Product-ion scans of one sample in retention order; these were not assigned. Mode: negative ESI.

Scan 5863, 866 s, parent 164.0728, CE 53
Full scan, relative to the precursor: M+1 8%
51.0388 [41]
51.7046 [45]
52.5301 [47]
63.1698 [46]
76.7021 [49]
91.9913 [100]
147.6429 [53]
164.0728 [65]

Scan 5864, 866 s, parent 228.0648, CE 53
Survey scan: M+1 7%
78.9594 [100]
80.9539 [7]
91.9919 [15]
154.8063 [8]
168.0447 [10]

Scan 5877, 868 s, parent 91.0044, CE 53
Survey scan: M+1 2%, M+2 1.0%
50.2068 [86]
50.4408 [81]
59.2517 [100]
59.4026 [86]
60.4650 [92]
66.4876 [93]
69.7589 [83]
84.7358 [97]

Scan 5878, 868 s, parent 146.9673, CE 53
51.8870 [5]
61.9883 [100]
67.6184 [5]
122.6293 [6]
138.4327 [5]
144.0328 [5]

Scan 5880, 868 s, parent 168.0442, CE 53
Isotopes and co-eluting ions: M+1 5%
58.9645 [2]
71.9603 [2]
78.9594 [100]
131.1229 [2]

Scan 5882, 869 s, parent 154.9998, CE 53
55.0188 [100]
63.0787 [73]
66.9256 [67]
79.8733 [60]
114.0460 [65]
137.9525 [94]

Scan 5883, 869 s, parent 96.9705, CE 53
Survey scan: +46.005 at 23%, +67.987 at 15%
78.9594 [100]
79.9578 [15]
91.9929 [5]
96.9705 [5]

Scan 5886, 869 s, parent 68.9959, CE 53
50.4158 [75]
51.1299 [82]
56.5670 [86]
60.7627 [100]
60.8972 [91]

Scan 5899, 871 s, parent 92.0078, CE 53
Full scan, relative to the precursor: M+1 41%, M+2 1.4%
53.7158 [93]
55.8527 [70]
72.6097 [100]
76.5278 [86]
86.4427 [91]

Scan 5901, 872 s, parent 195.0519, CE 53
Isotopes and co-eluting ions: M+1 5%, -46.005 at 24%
59.0139 [100]
71.0137 [40]
75.0091 [62]
91.9881 [61]
91.9938 [69]
96.0713 [29]
184.9072 [36]

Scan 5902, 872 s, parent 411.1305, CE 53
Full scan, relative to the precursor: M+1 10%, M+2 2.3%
78.9594 [100]
91.9903 [9]
168.0458 [8]
230.0093 [4]
338.9963 [5]

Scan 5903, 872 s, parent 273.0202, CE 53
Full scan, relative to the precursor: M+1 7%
68.9958 [100]
89.0250 [63]
91.9886 [36]
121.9015 [28]
127.8372 [31]

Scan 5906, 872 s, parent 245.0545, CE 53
50.0688 [9]
53.0136 [10]
61.9883 [100]
91.9912 [17]

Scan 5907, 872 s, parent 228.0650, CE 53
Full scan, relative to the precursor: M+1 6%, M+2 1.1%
68.9959 [100]
69.9992 [29]
78.9591 [30]
80.9637 [30]
91.9886 [30]
91.9936 [24]
113.9893 [14]
225.1805 [16]

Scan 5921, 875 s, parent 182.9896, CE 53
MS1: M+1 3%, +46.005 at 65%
68.9958 [100]
112.9871 [20]

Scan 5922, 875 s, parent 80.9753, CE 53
50.3053 [92]
50.5751 [88]
55.2756 [81]
58.4390 [82]
59.0554 [86]
69.6403 [100]

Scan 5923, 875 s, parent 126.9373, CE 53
71.9956 [22]
82.9466 [100]
91.9924 [27]
108.9363 [21]

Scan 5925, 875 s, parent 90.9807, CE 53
52.2111 [68]
57.9383 [100]
58.3561 [95]
59.2959 [73]
62.2257 [78]
62.4517 [79]
77.5712 [90]
82.3284 [80]
85.1129 [89]

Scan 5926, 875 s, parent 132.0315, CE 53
91.9875 [72]
91.9938 [100]
95.0451 [31]
102.1423 [27]

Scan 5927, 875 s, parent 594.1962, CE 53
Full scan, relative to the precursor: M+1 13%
73.2340 [8]
78.9594 [100]
80.7800 [10]
91.9897 [13]
100.6468 [9]
167.5240 [8]
305.1597 [11]

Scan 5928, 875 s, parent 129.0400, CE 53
54.9669 [46]
56.4832 [39]
66.1608 [50]
66.3233 [43]
70.4689 [46]
84.9437 [100]
129.0398 [67]

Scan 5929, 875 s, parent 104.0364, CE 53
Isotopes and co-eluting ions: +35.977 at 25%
54.0802 [38]
72.0096 [56]
74.0250 [100]
78.0641 [41]
91.9883 [68]
91.9934 [95]

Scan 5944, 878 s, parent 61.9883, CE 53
61.9883 [100]

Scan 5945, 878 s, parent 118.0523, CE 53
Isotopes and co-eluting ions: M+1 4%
72.0092 [42]
74.0250 [100]
74.0334 [17]
78.1053 [11]
118.0525 [46]

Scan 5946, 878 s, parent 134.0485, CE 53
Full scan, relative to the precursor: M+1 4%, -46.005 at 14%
59.9813 [8]
67.0909 [8]
72.0175 [10]
91.9923 [14]
92.0267 [12]
107.0376 [41]
134.0488 [100]

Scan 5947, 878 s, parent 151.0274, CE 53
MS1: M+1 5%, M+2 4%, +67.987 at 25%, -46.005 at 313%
52.5898 [18]
54.9101 [21]
63.1123 [21]
108.0219 [84]
111.3667 [25]
151.0273 [100]

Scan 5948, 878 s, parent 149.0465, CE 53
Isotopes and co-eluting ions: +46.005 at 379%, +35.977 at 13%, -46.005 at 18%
57.9492 [36]
62.0399 [34]
64.8927 [36]
149.0484 [100]

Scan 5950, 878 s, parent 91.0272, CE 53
52.5513 [86]
61.9281 [92]
70.0221 [100]

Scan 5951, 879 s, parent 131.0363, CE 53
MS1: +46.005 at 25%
53.8874 [77]
56.4878 [85]
60.1931 [63]
84.2806 [87]
89.9130 [100]
108.4056 [75]
109.8110 [77]
113.2695 [83]

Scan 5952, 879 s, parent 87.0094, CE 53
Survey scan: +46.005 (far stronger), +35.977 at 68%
53.6652 [100]
70.6781 [83]

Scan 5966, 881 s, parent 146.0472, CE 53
80.9328 [34]
91.9894 [100]
91.9947 [49]
102.0572 [52]

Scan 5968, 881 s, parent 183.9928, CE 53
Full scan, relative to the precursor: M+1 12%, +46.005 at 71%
68.9957 [100]
69.9992 [56]
80.0523 [21]
81.0143 [18]
91.9889 [30]
96.1152 [18]
111.0408 [21]
113.9906 [19]

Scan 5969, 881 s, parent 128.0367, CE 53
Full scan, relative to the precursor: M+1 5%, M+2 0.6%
61.9883 [56]
88.0410 [67]
91.9903 [100]

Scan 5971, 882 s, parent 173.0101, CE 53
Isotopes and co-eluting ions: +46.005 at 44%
54.7402 [89]
64.6494 [84]
84.7392 [89]
101.3505 [96]
141.2091 [100]

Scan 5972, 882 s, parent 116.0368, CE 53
56.3885 [68]
77.9680 [70]
86.6823 [86]
91.9928 [100]
92.8955 [75]
102.2454 [84]

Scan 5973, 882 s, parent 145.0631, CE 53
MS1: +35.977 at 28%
75.0378 [35]
91.9905 [100]
102.8793 [39]
127.0338 [36]

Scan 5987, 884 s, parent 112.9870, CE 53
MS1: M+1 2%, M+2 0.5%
68.9959 [100]
82.8859 [2]
112.9871 [3]

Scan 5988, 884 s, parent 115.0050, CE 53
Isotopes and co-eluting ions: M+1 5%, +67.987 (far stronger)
53.2858 [85]
64.2132 [96]
71.0139 [100]
93.8410 [94]

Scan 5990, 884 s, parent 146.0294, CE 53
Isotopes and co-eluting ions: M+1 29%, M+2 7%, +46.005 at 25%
74.0247 [100]
94.9568 [100]
102.0571 [84]

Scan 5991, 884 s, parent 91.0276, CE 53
51.4204 [70]
55.8499 [83]
67.3984 [79]
67.9474 [100]
68.5959 [90]
76.6143 [86]
81.5119 [100]

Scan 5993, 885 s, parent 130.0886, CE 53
61.9883 [86]
87.0220 [41]
88.0411 [100]
130.0883 [76]

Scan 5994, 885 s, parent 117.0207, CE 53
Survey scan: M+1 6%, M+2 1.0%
72.0093 [70]
74.0250 [100]
91.9930 [28]
100.8547 [23]

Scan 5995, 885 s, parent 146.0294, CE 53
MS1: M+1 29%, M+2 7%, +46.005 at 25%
79.6748 [45]
87.8396 [41]
89.0293 [44]
91.9924 [100]

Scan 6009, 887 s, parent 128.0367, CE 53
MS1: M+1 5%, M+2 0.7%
57.9663 [2]
68.1010 [2]
82.0304 [2]
111.9326 [3]
128.0367 [100]

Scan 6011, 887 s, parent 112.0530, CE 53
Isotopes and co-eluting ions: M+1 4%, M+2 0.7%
91.9925 [2]
94.8908 [2]
110.0377 [2]
112.0532 [100]

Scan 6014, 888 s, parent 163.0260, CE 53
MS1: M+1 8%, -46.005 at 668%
50.3732 [68]
59.5811 [68]
79.0779 [83]
82.7477 [95]
102.6532 [81]
114.6331 [87]
124.1547 [89]
129.1869 [100]
132.5593 [79]
155.6464 [88]

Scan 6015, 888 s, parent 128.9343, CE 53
52.6147 [29]
55.3009 [29]
57.3506 [29]
62.8450 [33]
77.8687 [33]
84.9436 [100]
101.7555 [32]

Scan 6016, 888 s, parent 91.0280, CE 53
59.9313 [75]
65.1729 [75]
85.8578 [100]

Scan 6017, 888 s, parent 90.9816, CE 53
59.1652 [89]
72.6842 [95]
82.6209 [100]

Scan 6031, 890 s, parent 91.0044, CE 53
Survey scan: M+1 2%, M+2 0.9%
50.0245 [71]
50.0441 [80]
51.9098 [79]
56.0679 [65]
61.0251 [68]
61.0478 [70]
66.9891 [94]
68.9316 [80]
68.9692 [82]
70.9779 [73]
74.0064 [71]
75.0724 [74]
76.8850 [72]
79.8708 [100]

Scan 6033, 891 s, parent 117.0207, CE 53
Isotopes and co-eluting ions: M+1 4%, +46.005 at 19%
65.9877 [2]
73.0297 [100]
99.0099 [5]
99.9267 [3]
102.1163 [2]
117.0209 [22]

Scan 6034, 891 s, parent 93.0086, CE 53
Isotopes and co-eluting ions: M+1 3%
91.9897 [100]

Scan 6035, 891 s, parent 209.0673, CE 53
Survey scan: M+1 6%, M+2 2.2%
50.0019 [34]
81.9360 [42]
91.9906 [100]
121.9106 [41]

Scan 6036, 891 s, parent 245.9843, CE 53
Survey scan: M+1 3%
60.0762 [2]
61.9884 [100]
144.9093 [2]
215.8546 [2]

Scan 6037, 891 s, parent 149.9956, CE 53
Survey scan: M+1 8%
60.0333 [75]
63.1052 [100]
106.7986 [95]

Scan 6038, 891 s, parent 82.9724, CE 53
58.8513 [84]
63.1333 [100]
68.6840 [81]
73.4469 [77]
80.5906 [80]

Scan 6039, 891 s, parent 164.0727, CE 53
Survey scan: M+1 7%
82.3788 [52]
82.6406 [62]
84.1027 [57]
106.4578 [52]
123.4614 [56]
147.0467 [100]

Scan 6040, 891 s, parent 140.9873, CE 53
56.0668 [76]
91.9881 [100]
91.9932 [90]
122.3112 [87]

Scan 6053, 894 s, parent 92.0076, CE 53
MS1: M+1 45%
51.2857 [73]
53.4542 [82]
53.7934 [74]
56.3254 [100]
56.9444 [75]
64.3887 [90]
71.2339 [93]

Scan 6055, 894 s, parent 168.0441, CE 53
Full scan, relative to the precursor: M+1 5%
62.9456 [2]
73.9700 [2]
78.9595 [100]
91.9905 [3]
106.9352 [3]
122.0844 [2]

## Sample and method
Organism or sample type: Mus musculus
Mass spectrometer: Thermo Q Exactive Orbitrap
Sample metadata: time: 4 h after injection; material: duodenum intestinal content; treatment: vehicle (saline); chromatography: HILIC; Merck SeQuant ZIC-HILIC (150 x 2.1 mm, 5 µm); treatment group: Vehicle; sample source: Intestinal content
Project: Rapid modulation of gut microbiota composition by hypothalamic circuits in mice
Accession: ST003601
